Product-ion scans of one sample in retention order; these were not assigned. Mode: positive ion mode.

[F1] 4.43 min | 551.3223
551.317:999 184.073:614 125.096:556 201.112:524 335.183:490 227.128:465 277.216:420 295.227:390 251.126:390 189.115:367 97.102:355 99.045:352 107.086:350 129.055:347 207.100:342 81.071:307 93.070:285 109.065:280 121.101:268 115.076:261 109.102:260 95.050:259 95.087:257 123.080:257 291.200:255 149.096:245 133.101:240 163.112:235

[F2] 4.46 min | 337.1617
337.162:999 107.086:43 95.086:37 93.070:33 125.096:31 81.070:29 121.103:26 109.065:24 105.071:24 123.081:23 133.101:21 109.102:21 149.096:21 111.081:20 99.081:20 145.101:20 97.065:20 119.086:18 167.107:17 135.081:17 151.112:17 97.103:16 137.096:16 209.119:15 99.044:15 147.117:15 291.194:15 273.190:14

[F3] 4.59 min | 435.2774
435.274:999 95.086:72 109.102:70 107.086:69 125.096:69 139.050:55 227.131:53 229.147:48 93.070:45 81.070:42 123.081:41 99.046:38 121.101:38 119.087:38 95.050:37 163.112:35 245.142:35 189.115:34 83.086:33 109.065:31 149.098:31 133.103:30 417.267:30 97.103:29 99.081:29 105.070:29 111.081:28 145.101:27

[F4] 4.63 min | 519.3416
519.336:999 125.096:192 107.086:156 81.071:134 95.087:133 109.101:126 403.246:124 93.070:119 123.082:116 149.098:111 133.101:111 121.102:106 97.065:101 461.289:100 109.065:95 111.081:93 97.102:93 95.050:90 119.087:85 99.044:77 83.086:77 145.101:74 151.112:74 143.107:73 83.050:71 163.111:70 135.082:68 105.070:68

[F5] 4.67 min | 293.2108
151.112:999 95.086:737 275.200:718 277.221:713 93.070:694 81.070:692 163.112:665 99.081:629 107.086:612 121.101:569 133.101:523 95.050:514 109.101:493 125.096:467 119.086:438 137.096:435 105.070:418 123.081:405 177.127:392 147.117:384 149.096:378 135.117:357 109.065:346 83.086:341 79.055:337 159.117:333 111.082:331 145.101:328

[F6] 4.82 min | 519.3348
519.333:999 125.096:164 107.086:161 95.086:161 109.102:142 81.070:134 93.070:113 97.102:102 121.102:98 133.101:91 149.096:89 109.065:89 95.050:83 111.081:81 119.086:80 163.112:78 123.081:73 97.065:72 189.113:69 137.096:66 135.081:65 83.086:63 135.117:61 227.126:60 99.045:60 159.117:59 151.111:58 105.070:58

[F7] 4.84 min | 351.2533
95.086:999 81.071:908 107.086:790 93.071:700 109.102:648 311.126:624 99.081:594 259.206:576 133.101:556 119.087:530 121.101:529 105.070:495 161.133:484 135.119:482 147.117:478 125.096:424 123.081:391 79.055:364 142.938:364 99.045:360 83.086:359 91.055:354 145.103:354 159.117:352 151.112:340 95.050:333 111.082:330 277.216:320

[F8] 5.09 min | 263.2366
95.086:999 81.070:698 109.101:533 107.086:506 245.226:477 161.132:476 121.101:430 135.117:395 93.070:358 133.101:353 195.102:345 119.086:342 147.117:316 105.070:298 123.117:291 247.169:252 149.132:245 99.081:209 111.081:194 159.117:186 229.195:167 145.103:158 83.086:154 163.148:153 79.056:142 246.230:136 125.023:130 109.065:127

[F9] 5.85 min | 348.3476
89.060:999 87.045:538 151.097:533 85.103:259 131.072:240 109.103:237 133.087:226 121.103:156 95.087:136 81.071:90 107.071:89 83.087:73 333.302:67 149.098:66 123.118:57 97.102:52 105.071:47 149.134:43 107.086:43 90.064:42 99.045:41 123.082:40 259.319:40

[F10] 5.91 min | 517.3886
392.374:999 393.377:311 347.315:185 89.060:93 151.096:75 348.320:48 133.086:43 391.342:43 394.380:28 437.402:27 195.123:26

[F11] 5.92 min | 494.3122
369.297:999 370.301:259 413.323:154 414.327:134 89.060:34 415.330:29 449.255:28 371.303:26 133.086:24

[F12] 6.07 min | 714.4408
589.428:999 590.432:371 633.454:149 634.458:137 591.434:52 89.060:37 635.461:35 133.086:21

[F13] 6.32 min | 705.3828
705.383:999 585.435:103 626.520:102 89.061:91 515.392:90 471.366:85 258.872:82 133.088:64 586.434:50 495.278:45 178.908:41 85.078:34 472.379:26 439.210:23 582.494:22 551.334:20 581.473:17 85.102:16 117.092:15 101.061:14 112.089:14 516.401:14 627.537:12 291.235:12 663.464:12 607.400:11 115.077:11 383.147:10

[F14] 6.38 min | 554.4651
89.060:999 133.088:553 85.103:199 177.114:182 87.045:167 85.077:151 355.075:54 223.066:54 285.010:53 327.205:52 537.443:49 91.059:48 429.322:46 87.093:42 110.072:41 83.087:38 149.083:36

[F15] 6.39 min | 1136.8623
173.156:999 115.112:821 117.093:412 101.098:180 447.354:89 99.082:66 231.197:65 535.626:61 174.159:61 440.657:55 165.129:52 175.133:52 403.790:49 310.283:47 330.651:47

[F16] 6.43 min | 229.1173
188.108:999 147.068:534 187.098:500 188.094:225 189.114:200 147.081:163 106.040:159 149.084:157 122.072:152 148.089:150 110.072:144 161.085:125 202.111:116 190.111:115 163.100:109 134.073:102 120.057:101 146.073:96 175.100:81 81.046:70 132.057:59 136.088:45 95.062:44 148.076:43 108.057:39 112.088:38 130.968:36 214.111:35

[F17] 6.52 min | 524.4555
89.060:999 133.088:631 85.103:185 177.115:178 495.842:162 227.203:107 507.437:92 283.178:88 87.045:76 85.077:71 83.087:66 496.841:62 97.102:55 497.842:44 227.150:44 110.074:39

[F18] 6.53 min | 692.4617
89.061:999 133.088:656 595.478:493 529.417:289 612.517:262 177.114:213 485.390:178 85.103:172 226.901:94 117.092:85 596.490:81 87.045:80 87.093:70 486.394:69 97.102:61 355.250:56 88.002:53 85.077:51 111.118:48 131.040:47 99.119:46 90.126:39

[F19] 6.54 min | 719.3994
719.398:999 226.900:288 117.093:101 485.389:95 599.462:88 89.061:35 529.416:30 85.077:28 112.088:26 115.077:25 329.125:22 175.136:21 523.800:21 269.148:19 158.113:18

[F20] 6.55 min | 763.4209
763.423:999 529.419:173 643.488:141 117.092:54 89.061:47 101.073:39 741.016:37 689.849:36 644.492:36 175.135:34 684.577:34 573.446:33 738.866:32 570.375:30 538.726:29 413.998:29 579.582:28 85.077:25 116.915:25 163.174:24

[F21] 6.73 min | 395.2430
395.240:999 349.235:461 349.198:104 303.233:92 174.992:90 355.193:61 110.073:59 95.086:58 85.066:57 141.974:56 85.077:56 162.088:52 89.061:52 121.931:49 129.881:48

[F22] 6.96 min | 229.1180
188.108:999 147.068:598 187.098:420 189.114:293 148.089:288 188.094:273 147.081:224 149.084:192 161.082:162 134.071:150 106.040:147 110.072:146 107.062:132 146.073:129 122.073:128 202.112:126 163.100:120 149.072:118 148.075:114 165.011:113 173.085:109 120.057:96 130.968:92 190.111:92 109.078:87 206.106:83 136.088:78 123.067:64

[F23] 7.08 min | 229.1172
188.108:999 147.068:654 187.098:480 148.089:402 188.094:331 189.114:312 149.084:278 106.040:204 110.073:185 147.081:184 165.009:172 161.084:157 122.073:151 148.076:144 202.112:137 190.111:134 211.129:110 107.062:109 136.088:108 173.085:104 130.968:96 146.073:94 95.062:94 163.099:90 109.103:87 149.072:87 109.077:64 167.008:53

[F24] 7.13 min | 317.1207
317.121:999 80.949:111 150.065:85 149.062:37 82.946:33 90.979:32 110.073:29 163.100:29 301.183:28 253.866:21 125.117:21 233.282:20

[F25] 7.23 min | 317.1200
317.121:999 80.948:181 90.978:94 82.946:76 149.061:34 151.100:31 150.065:27 116.073:27 271.876:23 238.107:23 313.359:21 122.072:20 111.977:19 81.071:17

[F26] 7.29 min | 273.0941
273.094:999 174.012:127 150.103:127 165.009:124 230.144:76 233.080:74 232.073:72 167.008:57 146.999:39 176.009:39 110.073:38 163.100:34 203.146:34 149.083:34 124.088:33 232.965:31 207.951:29 109.077:29 97.066:28 215.131:27 97.077:27 122.073:26 81.071:26 164.998:25 201.167:25 112.088:25 123.093:25 85.077:24

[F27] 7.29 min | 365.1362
365.135:999 184.891:63 319.229:53 89.061:41 200.097:37 90.978:36 143.898:30

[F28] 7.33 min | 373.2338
327.227:999 90.977:619 328.231:324 373.239:306 156.951:35 147.174:35 167.007:33 180.017:33 116.912:33 229.193:33 107.969:32 81.071:32 147.130:29 80.961:26

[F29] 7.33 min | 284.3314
80.949:999 240.236:789 261.900:325 136.088:163 233.903:161 238.881:149 217.083:139 124.089:106 103.077:105 202.112:105 148.983:103 243.141:100 190.112:95 107.968:88 151.099:78 90.978:77 89.062:75 142.907:71 101.061:65

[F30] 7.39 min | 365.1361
365.135:999 89.061:56 151.099:52 231.100:42 90.978:38 166.086:35 162.999:35 79.925:34 319.228:33 184.891:33 154.144:31 303.235:31

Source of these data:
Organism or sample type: Homo sapiens
Instrument: Q Exactive
Preparation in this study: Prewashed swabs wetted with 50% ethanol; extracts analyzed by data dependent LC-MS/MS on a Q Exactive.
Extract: 50% ethanol swab
Material: skin and surface swab
Study: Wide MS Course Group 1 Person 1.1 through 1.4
